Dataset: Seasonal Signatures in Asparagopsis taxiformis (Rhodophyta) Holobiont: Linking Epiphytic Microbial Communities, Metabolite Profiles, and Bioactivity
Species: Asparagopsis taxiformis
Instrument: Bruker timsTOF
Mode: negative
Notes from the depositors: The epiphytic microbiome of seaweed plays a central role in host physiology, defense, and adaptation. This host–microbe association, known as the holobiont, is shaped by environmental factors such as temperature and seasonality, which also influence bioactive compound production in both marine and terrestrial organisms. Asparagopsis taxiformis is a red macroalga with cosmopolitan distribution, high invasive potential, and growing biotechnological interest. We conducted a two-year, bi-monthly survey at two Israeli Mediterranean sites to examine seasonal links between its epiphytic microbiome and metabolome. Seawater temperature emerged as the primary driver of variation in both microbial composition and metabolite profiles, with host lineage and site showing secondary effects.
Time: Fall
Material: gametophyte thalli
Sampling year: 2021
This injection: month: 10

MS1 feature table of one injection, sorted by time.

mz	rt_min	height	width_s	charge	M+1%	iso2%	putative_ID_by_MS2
236.1053	5.49	3.6e4	7	1	19	-
221.1546	5.49	2.2e4	7	1	17	-
315.1582	5.49	5.2e3	7	-	-	-
164.0716	5.51	3.1e4	8	1	11	-	C9H10NO2-
309.1707	5.55	6.9e3	16	-	-	-
277.1810	5.57	1.6e4	8	1	18	-
230.8112	5.59	6.7e3	143	-	-	-
228.8133	5.59	6.3e3	133	-	-	-
253.1084	5.65	1.0e4	57	-	-	-
348.9945	5.72	9.2e3	8	-	-	-
271.1013	5.74	1.8e4	7	1	13	-
379.0048	5.76	4.1e3	7	-	-	-
219.1392	5.80	1.2e5	7	1	15	-
311.1865	5.84	1.0e4	7	1	22	-
179.1078	5.86	1.9e4	6	1	13	-
151.1129	5.88	3.4e4	7	1	12	-
239.1291	5.88	5.4e3	8	-	-	-
394.9325	5.94	1.9e4	7	1	15	51
392.9346	5.94	9.5e3	5	-	-	-
315.0065	5.94	8.6e3	4	-	-	-
313.0084	5.94	8.4e3	5	-	-	-
209.1187	5.98	3.6e3	7	-	-	-
876.8461	5.99	4.8e3	19	-	-	-
195.1392	6.03	9.9e3	6	-	-	-
255.1604	6.03	4.0e3	7	-	-	-
362.7520	6.05	1.6e4	6	-	-	-
360.7543	6.05	1.5e4	6	-	-	-
171.1390	6.05	1.4e4	8	-	-	-
358.7563	6.05	5.6e3	7	-	-	-
364.7505	6.05	4.5e3	7	-	-	-
361.2420	6.07	7.0e3	13	1	22	-
218.9312	6.12	3.5e4	8	-	-	-
225.1497	6.12	4.6e3	7	-	-	-
732.9389	6.14	3.7e4	12	1	21	4
257.1759	6.14	1.2e4	8	1	16	-
812.8647	6.14	6.9e3	11	1	25	-
277.1811	6.16	2.6e5	7	1	18	2
814.8633	6.16	7.8e3	11	1	23	-
860.8505	6.16	4.5e3	9	-	-	-
194.0822	6.16	4.3e3	7	-	-	-
754.9211	6.16	4.2e3	12	-	-	-
209.1548	6.18	5.0e3	10	-	-	-
428.8931	6.21	3.2e4	7	1	16	66
426.8952	6.21	1.3e4	7	1	15	-
348.9672	6.21	1.2e4	7	1	17	24
472.8427	6.21	1.1e4	7	-	-	-
346.9696	6.21	9.8e3	7	-	-	-
432.8883	6.21	4.7e3	7	-	-	-
476.8387	6.21	4.1e3	5	-	-	-
474.8407	6.23	1.0e4	7	-	-	-
206.1547	6.23	4.7e3	8	-	-	-
470.8445	6.23	3.8e3	6	-	-	-
392.9166	6.23	3.5e3	8	-	-	-
476.8789	6.25	4.0e3	8	-	-	-
194.1186	6.25	3.8e3	14	-	-	-
474.8815	6.25	3.4e3	6	-	-	-
520.8292	6.26	4.4e3	10	-	-	-
235.1215	6.28	1.8e4	7	1	15	-
221.1547	6.28	1.2e4	7	1	17	-
153.1285	6.28	6.4e3	7	-	-	-
292.1920	6.28	5.8e3	7	-	-	-
197.1182	6.28	4.4e3	7	-	-	-
352.2132	6.28	3.8e3	6	-	-	-
624.4971	6.32	4.6e3	8	-	-	-
400.8681	6.32	4.3e3	67	-	-	-
294.9041	6.34	5.8e3	67	-	-	-
188.9394	6.36	1.5e4	180	-	-	-
223.0285	6.36	9.0e3	6	-	-	-
206.9501	6.36	6.8e3	102	-	-	-
239.0598	6.36	3.4e3	6	-	-	-
228.9319	6.37	8.5e3	154	-	-	-
334.8965	6.37	7.2e3	68	-	-	-
312.9145	6.44	3.8e3	64	-	-	-
122.9676	6.49	6.7e3	163	-	-	-
290.7667	6.51	4.0e3	46	-	-	-
285.1172	6.51	3.7e3	8	-	-	-
296.7603	6.55	3.7e3	47	-	-	-
294.7624	6.58	1.0e4	46	-	-	-
138.9402	6.60	5.0e3	8	-	-	-
140.9380	6.60	3.7e3	8	-	-	-
734.9544	6.63	1.8e4	15	1	22	-
292.7646	6.63	1.1e4	43	-	-	-
892.7725	6.63	3.5e3	10	-	-	-
816.8794	6.63	3.5e3	13	-	-	-
814.8798	6.63	3.4e3	13	-	-	-
237.1134	6.65	1.9e5	7	1	15	2	C13H17O4-
445.1867	6.65	7.4e4	7	1	26	5
297.1532	6.65	5.0e4	9	1	17	5
420.6589	6.65	1.3e4	48	-	-	-
418.6609	6.65	1.3e4	48	-	-	-
265.1085	6.65	1.2e4	7	-	-	-
810.8495	6.65	8.1e3	12	1	17	92
145.0506	6.65	7.9e3	6	-	-	-
425.1582	6.65	7.1e3	7	-	-	-
209.1184	6.65	6.9e3	7	-	-	-
513.0780	6.65	6.4e3	11	1	27	-
746.9540	6.65	5.6e3	11	-	-	-
771.3388	6.65	5.6e3	6	-	-	-
778.9267	6.65	5.1e3	10	-	-	-
193.1236	6.65	4.7e3	9	-	-	-
416.6630	6.65	4.5e3	52	-	-	-
371.0723	6.65	4.1e3	6	-	-	-
177.0921	6.65	3.7e3	10	-	-	-
193.0872	6.65	3.5e3	6	-	-	-
586.5184	6.68	1.9e4	6	-	-	-
584.5204	6.68	1.5e4	6	-	-	-
265.1481	6.68	1.4e4	6	-	-	-
424.6679	6.68	1.4e4	8	-	-	-
588.5165	6.68	1.4e4	8	-	-	-
216.8330	6.68	1.0e4	10	-	-	-
344.7593	6.68	8.2e3	8	-	-	-
582.5224	6.68	6.1e3	6	-	-	-
214.8352	6.68	6.0e3	9	-	-	-
442.6781	6.68	5.3e3	8	-	-	-
218.8309	6.68	4.8e3	19	-	-	-
124.9244	6.68	4.5e3	12	-	-	-
440.6803	6.68	3.7e3	6	-	-	-
240.7518	6.71	4.2e4	8	-	-	-
238.7537	6.71	4.1e4	8	-	-	-
236.7558	6.71	1.4e4	8	-	-	-
242.7495	6.71	1.4e4	8	-	-	-
426.6656	6.71	8.5e3	8	-	-	-
346.7573	6.71	7.5e3	8	-	-	-
938.7608	6.71	7.2e3	15	-	-	-
940.7593	6.71	6.3e3	16	1	28	-
858.8351	6.73	4.5e4	19	1	21	5
986.7470	6.75	9.9e3	9	1	23	-
291.1998	6.75	5.3e3	13	-	-	-
188.9055	6.75	3.8e3	11	-	-	-
878.8168	6.78	7.3e3	8	-	-	-
286.7399	6.78	5.2e3	53	-	-	-
211.1340	6.81	2.0e5	7	1	12	-	C12H19O3-
276.7994	6.81	3.6e4	86	-	-	-
154.0636	6.81	3.3e4	7	-	-	-
750.9046	6.81	2.5e4	7	1	22	33
832.8291	6.81	6.6e3	9	-	-	-
880.8165	6.81	5.7e3	14	-	-	-
830.8308	6.81	4.6e3	10	-	-	-
167.1441	6.83	5.4e4	7	1	12	-
255.1969	6.83	3.8e3	9	-	-	-
395.2440	6.83	3.6e3	4	-	-	-
594.9637	6.88	4.7e3	5	-	-	-
359.1860	6.88	3.8e3	6	-	-	-
311.1685	6.90	1.4e5	10	1	18	5	C17H27O3S-
457.1252	6.90	7.1e3	11	1	22	-
435.1432	6.90	6.3e3	8	-	-	-
271.0746	6.90	3.8e3	67	-	-	-
433.2589	6.90	3.7e3	7	-	-	-
351.1609	6.92	1.1e4	11	1	23	-
380.7139	6.95	4.8e3	8	-	-	-
240.7516	6.97	2.3e4	7	-	-	-
238.7535	6.97	2.1e4	7	-	-	-
242.7494	6.97	8.6e3	7	-	-	-
236.7555	6.97	7.6e3	7	-	-	-
591.0474	6.97	7.3e3	9	1	27	-
309.1736	6.97	4.0e3	9	-	-	-
422.7380	6.99	3.8e3	7	-	-	-
337.1658	7.01	5.3e3	8	-	-	-
305.2157	7.01	4.2e3	9	-	-	-
199.1702	7.03	1.7e5	8	1	14	1
344.8278	7.03	3.4e4	6	1	7	-
317.0220	7.06	1.5e4	74	1	17	-
315.0239	7.08	1.6e4	73	-	-	-
555.2840	7.08	1.3e4	7	1	26	-
470.7243	7.10	3.7e4	7	1	6	-
794.8540	7.12	2.0e4	7	1	22	93
140.9380	7.12	6.0e3	5	-	-	-
182.8250	7.12	5.2e3	7	-	-	-
138.9400	7.12	5.0e3	9	-	-	-
325.1842	7.15	1.4e5	10	1	18	5
842.8397	7.15	5.2e3	14	-	-	-
429.0898	7.15	3.9e3	5	-	-	-
427.0922	7.15	3.8e3	8	-	-	-
365.1758	7.17	1.0e4	10	1	23	-
471.1406	7.17	6.1e3	10	-	-	-
449.1584	7.17	5.3e3	10	-	-	-
714.9280	7.19	1.7e4	17	1	22	-
235.1338	7.21	7.6e3	7	-	-	-
293.1778	7.21	7.5e3	8	-	-	-
421.2261	7.23	3.7e4	6	1	21	-
860.8495	7.23	4.1e3	14	-	-	-
343.1913	7.25	2.7e4	6	1	26	-
361.0664	7.25	4.5e3	8	-	-	-
295.2276	7.27	3.5e3	11	-	-	-
259.0163	7.32	6.7e3	23	-	-	-
257.0182	7.34	6.7e3	31	-	-	-
195.1755	7.36	3.6e3	6	-	-	-
239.1651	7.36	3.5e3	6	-	-	-
339.2000	7.39	1.0e5	9	1	22	6
379.1925	7.39	8.7e3	9	1	25	-
485.1570	7.39	6.1e3	9	-	-	-
225.1860	7.39	4.5e3	7	-	-	-
463.1746	7.39	4.3e3	7	-	-	-
180.0791	7.41	5.9e3	5	-	-	-
337.0310	7.43	4.1e3	5	-	-	-
872.8506	7.43	3.5e3	11	-	-	-
423.1005	7.45	4.4e3	5	-	-	-
421.1019	7.45	4.1e3	5	-	-	-
337.2052	7.48	3.7e3	5	-	-	-
213.1861	7.50	6.3e3	8	-	-	-
